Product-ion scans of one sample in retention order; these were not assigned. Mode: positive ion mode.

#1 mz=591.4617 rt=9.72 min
305.125 ... 6 | 322.871 ... 6 | 333.202 ... 15 | 350.198 ... 5 | 390.853 ... 8
474.836 ... 7 | 524.718 ... 5 | 533.421 ... 6 | 536.426 ... 6 | 588.478 ... 8
588.565 ... 6 | 589.444 ... 28 | 589.544 ... 5 | 591.456 ... 100

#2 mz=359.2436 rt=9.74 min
104.030 ... 4 | 244.968 ... 3 | 252.882 ... 16 | 253.315 ... 4 | 268.290 ... 20
359.238 ... 100

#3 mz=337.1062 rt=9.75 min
132.985 ... 16 | 243.164 ... 5 | 337.106 ... 100

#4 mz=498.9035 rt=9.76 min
90.978 ... 25 | 158.965 ... 38 | 161.130 ... 43 | 226.949 ... 100 | 262.901 ... 17
294.939 ... 37 | 322.859 ... 87 | 379.194 ... 18 | 390.841 ... 34 | 409.161 ... 5
431.016 ... 26 | 436.856 ... 34 | 497.331 ... 29

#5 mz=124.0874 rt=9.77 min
107.061 ... 1 | 124.087 ... 100

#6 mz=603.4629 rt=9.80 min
226.922 ... 7 | 311.010 ... 5 | 335.172 ... 5 | 346.204 ... 6 | 347.217 ... 100
348.216 ... 14 | 349.219 ... 6 | 367.318 ... 5 | 449.287 ... 5 | 479.361 ... 5
519.806 ... 6 | 601.471 ... 20 | 601.527 ... 5 | 603.459 ... 78

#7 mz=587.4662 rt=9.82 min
203.168 ... 4 | 214.984 ... 8 | 329.238 ... 6 | 331.227 ... 52 | 332.229 ... 12
333.239 ... 5 | 344.844 ... 5 | 379.213 ... 7 | 462.872 ... 4 | 504.746 ... 5
526.835 ... 5 | 559.387 ... 4 | 585.459 ... 4 | 587.464 ... 100

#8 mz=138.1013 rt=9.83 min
108.087 ... 100 | 121.043 ... 99 | 121.074 ... 69

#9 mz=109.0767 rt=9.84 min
109.076 ... 100 | 109.125 ... 14

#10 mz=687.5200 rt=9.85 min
343.370 ... 21 | 360.847 ... 18 | 403.248 ... 39 | 404.246 ... 19 | 416.314 ... 19
431.279 ... 59 | 432.283 ... 25 | 444.766 ... 18 | 503.813 ... 16 | 641.693 ... 15
684.518 ... 17 | 685.447 ... 23 | 685.501 ... 21 | 687.515 ... 100

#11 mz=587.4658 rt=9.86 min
226.936 ... 3 | 233.106 ... 3 | 301.174 ... 3 | 305.179 ... 2 | 318.888 ... 2
331.221 ... 25 | 332.218 ... 4 | 365.191 ... 3 | 396.988 ... 3 | 419.960 ... 2
517.115 ... 3 | 522.969 ... 3 | 565.562 ... 3 | 587.464 ... 100

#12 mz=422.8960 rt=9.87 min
80.944 ... 25 | 216.924 ... 43 | 219.927 ... 27 | 222.915 ... 61 | 223.904 ... 15
240.920 ... 100 | 308.904 ... 42 | 309.906 ... 42 | 310.899 ... 12 | 330.890 ... 19
358.857 ... 22 | 360.843 ... 29 | 378.878 ... 14 | 395.231 ... 31

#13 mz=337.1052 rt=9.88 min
135.004 ... 28 | 313.929 ... 6 | 319.314 ... 6 | 337.107 ... 100

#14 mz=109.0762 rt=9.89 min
102.742 ... 4 | 109.076 ... 100

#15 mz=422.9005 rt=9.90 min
189.114 ... 48 | 216.923 ... 37 | 222.907 ... 85 | 240.917 ... 100 | 241.914 ... 24
242.920 ... 34 | 244.892 ... 35 | 308.901 ... 82 | 309.907 ... 29 | 320.866 ... 32
330.889 ... 51 | 360.841 ... 52 | 360.868 ... 36 | 376.927 ... 33

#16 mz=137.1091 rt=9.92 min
136.084 ... 75 | 137.108 ... 100

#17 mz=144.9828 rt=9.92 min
100.109 ... 4 | 103.956 ... 12 | 121.966 ... 100 | 122.953 ... 4 | 122.972 ... 6
123.963 ... 7 | 131.964 ... 5 | 144.981 ... 85

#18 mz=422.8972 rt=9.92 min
216.922 ... 83 | 222.907 ... 37 | 240.921 ... 80 | 308.907 ... 100 | 310.908 ... 34
320.855 ... 29 | 330.879 ... 53 | 331.877 ... 24 | 342.848 ... 34 | 348.913 ... 22
360.813 ... 25 | 360.864 ... 49 | 378.830 ... 21 | 378.868 ... 35

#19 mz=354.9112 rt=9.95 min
200.927 ... 22 | 218.936 ... 66 | 222.901 ... 13 | 222.929 ... 25 | 226.951 ... 19
240.921 ... 100 | 264.090 ... 14 | 270.062 ... 14 | 286.990 ... 21 | 308.913 ... 87
309.899 ... 11 | 328.877 ... 16 | 338.869 ... 73 | 353.169 ... 34

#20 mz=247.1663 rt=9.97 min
124.088 ... 100 | 124.121 ... 11 | 148.087 ... 11 | 188.924 ... 11 | 190.918 ... 10
198.912 ... 12 | 200.946 ... 14 | 220.905 ... 10 | 222.947 ... 14 | 224.940 ... 9
230.135 ... 9 | 232.917 ... 9 | 234.932 ... 12 | 247.165 ... 68

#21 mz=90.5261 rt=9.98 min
79.018 ... 45 | 87.999 ... 3 | 88.024 ... 100

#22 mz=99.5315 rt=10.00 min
79.018 ... 46 | 82.113 ... 5 | 87.004 ... 13 | 88.023 ... 100 | 88.044 ... 4
89.029 ... 4 | 90.021 ... 7 | 92.028 ... 4 | 93.072 ... 4 | 96.007 ... 3
97.028 ... 83 | 98.029 ... 4

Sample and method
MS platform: maXis
Method: C18 reverse phase, ESI positive, maXis
Run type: blank
Dataset: Shiseido skin samples
Accession: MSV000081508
